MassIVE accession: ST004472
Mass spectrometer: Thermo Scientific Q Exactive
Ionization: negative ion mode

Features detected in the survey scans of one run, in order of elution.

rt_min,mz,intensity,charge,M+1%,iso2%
9.64,425.175,4.8e4,-,-,-
9.64,273.101,4.8e4,-,-,-
9.64,94.951,4.6e4,-,-,-
9.64,127.076,4.3e4,-,-,-
9.64,228.798,4.1e4,-,-,-
9.67,138.987,7.9e4,-,-,-
9.67,163.040,5.0e4,-,-,-
9.67,171.020,4.2e4,-,-,-
9.69,191.034,6.4e4,-,-,-
9.69,145.050,5.5e4,-,-,-
9.69,171.066,4.8e4,-,-,-
9.69,137.027,4.4e4,-,-,-
9.71,105.979,5.9e4,-,-,-
9.71,189.954,4.4e4,-,-,-
9.71,178.978,4.1e4,-,-,-
9.74,139.015,1.1e5,-,-,-
9.74,218.093,8.4e4,-,-,-
9.74,190.120,4.1e4,-,-,-
9.76,253.032,3.1e5,1,7,-
9.76,217.104,9.1e4,-,-,-
9.78,235.953,1.5e5,-,-,-
9.81,140.963,9.5e4,-,-,-
9.83,150.948,1.2e5,-,-,-
9.83,123.858,9.1e4,-,-,-
9.83,155.947,4.7e4,-,-,-
9.83,175.995,4.1e4,-,-,-
9.86,157.098,4.0e5,1,9,8
9.86,135.971,2.8e5,-,-,-
9.86,232.068,2.6e5,-,-,-
9.86,216.900,1.2e5,-,-,-
9.86,158.939,1.1e5,-,-,-
9.86,140.963,1.1e5,-,-,-
9.86,85.999,1.1e5,-,-,-
9.86,221.104,7.7e4,-,-,-
9.86,189.041,6.9e4,-,-,-
9.86,165.022,5.8e4,-,-,-
9.86,180.923,5.7e4,-,-,-
9.86,165.019,5.5e4,-,-,-
9.86,139.087,5.3e4,-,-,-
9.86,123.989,4.7e4,-,-,-
9.86,145.040,4.1e4,-,-,-
9.88,154.947,3.7e5,-,-,-
9.88,116.972,2.4e5,-,-,-
9.88,192.958,2.4e5,-,-,-
9.88,235.072,2.0e5,1,11,-
9.88,124.984,1.3e5,-,-,-
9.88,374.992,1.2e5,-,-,-
9.88,174.056,8.9e4,-,-,-
9.88,221.030,6.8e4,-,-,-
9.88,190.050,6.7e4,-,-,-
9.88,173.957,6.2e4,-,-,-
9.88,84.009,5.4e4,-,-,-
9.88,278.000,5.2e4,-,-,-
9.88,125.945,5.1e4,-,-,-
9.88,123.020,4.7e4,-,-,-
9.88,174.954,4.3e4,-,-,-
9.90,95.025,2.6e5,-,-,-
9.90,196.994,2.6e5,-,-,-
9.90,132.981,2.3e5,-,-,-
9.90,299.006,1.8e5,-,-,-
9.90,232.979,1.3e5,-,-,-
9.90,114.019,9.2e4,-,-,-
9.90,161.035,8.6e4,-,-,-
9.90,74.023,6.7e4,-,-,-
9.90,359.014,6.5e4,-,-,-
9.90,183.069,5.6e4,-,-,-
9.90,202.987,5.3e4,-,-,-
9.90,214.083,5.2e4,-,-,-
9.90,131.071,5.0e4,-,-,-
9.90,159.886,4.9e4,-,-,-
9.90,219.977,4.4e4,-,-,-
9.93,109.040,2.3e5,-,-,-
9.93,196.025,1.5e5,-,-,-
9.93,256.995,1.4e5,-,-,-
9.93,105.038,1.3e5,-,-,-
9.93,200.023,1.1e5,-,-,-
9.93,190.026,8.9e4,-,-,-
9.93,176.981,8.2e4,-,-,-
9.93,194.955,8.0e4,-,-,-
9.93,137.024,8.0e4,-,-,-
9.93,236.992,6.8e4,-,-,-
9.93,250.981,5.6e4,-,-,-
9.93,115.003,5.3e4,-,-,-
9.93,236.971,4.3e4,-,-,-
9.93,314.945,4.2e4,-,-,-
9.93,187.107,4.1e4,-,-,-
9.95,224.165,4.0e5,1,16,-
9.95,119.035,1.8e5,-,-,-
9.95,217.105,1.1e5,-,-,-
9.95,74.024,1.0e5,-,-,-
9.95,149.024,1.0e5,-,-,-
9.95,141.070,1.0e5,-,-,-
9.95,87.020,1.0e5,-,-,-
9.95,223.020,6.7e4,-,-,-
9.95,180.037,6.2e4,-,-,-
9.95,124.051,6.0e4,-,-,-
9.95,446.065,4.4e4,-,-,-
9.95,168.030,4.2e4,-,-,-
9.95,95.010,4.2e4,-,-,-
9.95,274.961,4.1e4,-,-,-
9.97,117.019,3.6e5,-,-,-
9.97,123.048,1.7e5,-,-,-
9.97,328.069,1.3e5,-,-,-
9.97,215.015,7.9e4,-,-,-
9.97,100.004,7.4e4,-,-,-
9.97,254.143,7.3e4,-,-,-
9.97,312.037,5.5e4,-,-,-
10.00,300.167,4.3e5,-,-,-
10.00,168.066,4.1e5,1,9,-
10.00,130.106,1.7e5,-,-,-
10.00,166.051,7.4e4,-,-,-
10.00,352.213,4.9e4,-,-,-
10.00,227.005,4.6e4,-,-,-
10.00,117.938,4.4e4,-,-,-
10.00,108.045,4.3e4,-,-,-
10.02,343.172,3.7e5,1,19,-
10.02,336.148,2.4e5,1,11,-
10.02,233.056,2.1e5,-,-,-
10.02,286.088,1.8e5,-,-,-
10.02,338.164,1.5e5,-,-,-
10.02,150.056,1.4e5,-,-,-
10.02,370.079,1.2e5,-,-,-
10.02,157.087,1.1e5,-,-,-
10.02,423.286,9.3e4,-,-,-
10.02,304.052,9.2e4,-,-,-
10.02,355.093,9.2e4,-,-,-
10.02,251.111,8.4e4,-,-,-
10.02,294.093,7.7e4,-,-,-
10.02,308.044,7.6e4,-,-,-
10.02,159.869,5.5e4,-,-,-
10.02,318.142,5.3e4,-,-,-
10.02,117.001,4.6e4,-,-,-
10.02,115.007,4.0e4,-,-,-
10.04,285.157,3.4e5,-,-,-
10.04,188.046,2.8e5,-,-,-
10.04,224.803,2.3e5,-,-,-
10.04,227.075,1.9e5,-,-,-
10.04,306.049,1.8e5,-,-,-
10.04,87.009,1.8e5,-,-,-
10.04,414.245,1.6e5,-,-,-
10.04,269.121,1.6e5,1,24,-
10.04,215.065,1.5e5,-,-,-
10.04,382.117,1.4e5,-,-,-
10.04,236.105,1.3e5,-,-,-
10.04,441.152,1.2e5,-,-,-
10.04,228.064,1.2e5,-,-,-
10.04,299.137,1.1e5,-,-,-
10.04,123.946,1.0e5,-,-,-
10.04,154.062,9.5e4,-,-,-
10.04,335.105,9.2e4,-,-,-
10.04,217.105,9.1e4,-,-,-
10.04,354.101,7.9e4,-,-,-
10.04,365.166,7.6e4,-,-,-
10.04,273.099,7.3e4,-,-,-
10.04,99.009,7.1e4,-,-,-
10.04,273.102,6.4e4,-,-,-
10.04,171.831,6.4e4,-,-,-
10.07,430.223,4.1e5,1,17,-
10.07,138.860,1.1e5,-,-,-
10.07,214.069,1.1e5,-,-,-
10.07,118.969,8.8e4,-,-,-
10.07,314.155,8.1e4,-,-,-
10.07,125.855,4.8e4,-,-,-
10.09,204.055,3.4e5,-,-,-
10.09,167.836,3.4e5,-,-,-
10.09,155.874,2.6e5,-,-,-
10.09,169.833,2.6e5,-,-,-
10.09,223.798,2.2e5,-,-,-
10.09,77.015,2.2e5,-,-,-
10.09,377.122,1.4e5,-,-,-
10.09,399.142,1.1e5,-,-,-
10.09,144.066,9.0e4,-,-,-
10.09,171.832,8.7e4,-,-,-
10.09,512.226,8.6e4,-,-,-
10.09,470.215,7.7e4,-,-,-
10.09,346.035,5.9e4,-,-,-
10.09,128.036,5.1e4,-,-,-
10.09,127.076,4.6e4,-,-,-
10.11,317.139,3.8e5,-,-,-
10.11,146.045,2.3e5,-,-,-
10.11,170.079,2.2e5,-,-,-
10.11,289.080,2.2e5,-,-,-
10.11,137.035,1.4e5,-,-,-
10.11,222.021,1.3e5,-,-,-
10.11,123.858,1.2e5,-,-,-
10.11,227.985,1.1e5,-,-,-
10.11,221.154,1.1e5,-,-,-
10.11,157.872,1.0e5,-,-,-
10.11,102.019,1.0e5,-,-,-
10.11,130.245,9.9e4,-,-,-
10.11,190.042,9.7e4,-,-,-
10.11,247.069,7.7e4,-,-,-
10.11,588.212,7.1e4,-,-,-
10.11,157.871,6.9e4,-,-,-
10.11,130.281,6.8e4,-,-,-
10.11,517.138,6.6e4,-,-,-
10.11,229.983,6.4e4,-,-,-
10.11,323.156,5.8e4,-,-,-
10.14,115.040,3.9e5,-,-,-
10.14,149.944,3.1e5,-,-,-
